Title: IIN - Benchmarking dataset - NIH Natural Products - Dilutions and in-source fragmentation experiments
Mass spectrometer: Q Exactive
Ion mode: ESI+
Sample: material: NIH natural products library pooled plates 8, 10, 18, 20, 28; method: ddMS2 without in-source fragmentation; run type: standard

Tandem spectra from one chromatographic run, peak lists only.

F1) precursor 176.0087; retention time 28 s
(70.0654,6)
(106.9999,41)
(113.9639,5)
(116.0052,100)
(125.0106,13)
(134.0129,4)
(137.0013,9)
(146.0068,11)
(152.9895,4)

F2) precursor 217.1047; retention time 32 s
(61.0111,12)
(139.0005,7)
(157.0109,100)
(217.1046,94)

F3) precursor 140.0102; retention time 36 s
(61.0110,28)
(62.0188,8)
(62.9902,14)
(63.9981,57)
(74.0966,73)
(79.0213,100)
(86.0036,11)
(88.0000,8)
(107.9976,18)
(108.9954,10)
(114.0887,7)
(116.0052,11)
(117.0029,38)
(140.0102,19)

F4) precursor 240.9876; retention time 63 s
(84.9598,72)
(102.9702,13)
(120.9808,5)
(162.9736,42)
(180.9841,100)
(198.9946,8)
(204.0002,5)

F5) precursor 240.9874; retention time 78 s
(84.9597,76)
(102.9701,14)
(120.9807,5)
(162.9735,42)
(180.9840,100)
(198.9946,8)
(203.9998,4)

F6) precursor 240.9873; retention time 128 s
(84.9597,82)
(102.9703,16)
(120.9808,4)
(162.9735,44)
(180.9841,100)
(198.9946,8)
(203.9998,4)

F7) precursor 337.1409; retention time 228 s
(86.9085,5)
(110.8453,7)
(115.0580,7)
(120.1351,5)
(143.0367,6)
(173.0569,10)
(337.1408,100)

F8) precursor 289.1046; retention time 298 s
(52.0263,5)
(83.0474,5)
(90.9766,100)
(220.9352,24)
(289.1041,62)

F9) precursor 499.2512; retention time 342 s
(57.9175,5)
(173.0432,6)
(213.1099,13)
(345.1505,33)
(382.0536,6)
(389.6653,6)
(499.2505,100)

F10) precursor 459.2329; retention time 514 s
(243.0965,22)
(261.1071,100)
(459.2323,33)

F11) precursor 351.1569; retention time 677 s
(90.9768,11)
(140.1297,5)
(185.0209,11)
(321.1443,5)
(351.1563,100)

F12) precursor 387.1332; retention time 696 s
(60.9926,4)
(257.1168,16)
(345.0080,4)
(351.1570,16)
(387.1334,100)

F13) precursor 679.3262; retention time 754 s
(72.9404,6)
(151.0750,12)
(165.0916,10)
(166.8826,6)
(175.0751,20)
(189.0905,17)
(201.0913,11)
(226.0998,17)
(241.1221,100)
(313.1438,12)
(385.7121,7)
(445.1643,7)
(470.7627,6)

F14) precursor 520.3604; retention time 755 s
(51.0704,4)
(139.0730,6)
(200.1014,8)
(286.9746,7)
(417.2984,21)
(433.2920,100)
(520.3619,33)

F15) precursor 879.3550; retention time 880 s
(227.0701,60)
(249.0521,100)
(351.1211,5)
(451.1726,53)

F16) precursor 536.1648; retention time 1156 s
(73.0471,8)
(91.0572,18)
(149.0444,18)
(167.0553,38)
(223.0640,5)
(225.0425,5)
(239.0941,11)
(281.0505,16)
(283.0298,5)
(299.0613,100)
(344.9757,9)
(359.0274,8)
(415.0365,10)

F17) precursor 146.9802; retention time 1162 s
(64.9276,9)
(97.0075,5)
(105.9536,4)
(122.0191,4)
(123.9642,43)
(124.0147,100)
(142.0253,14)
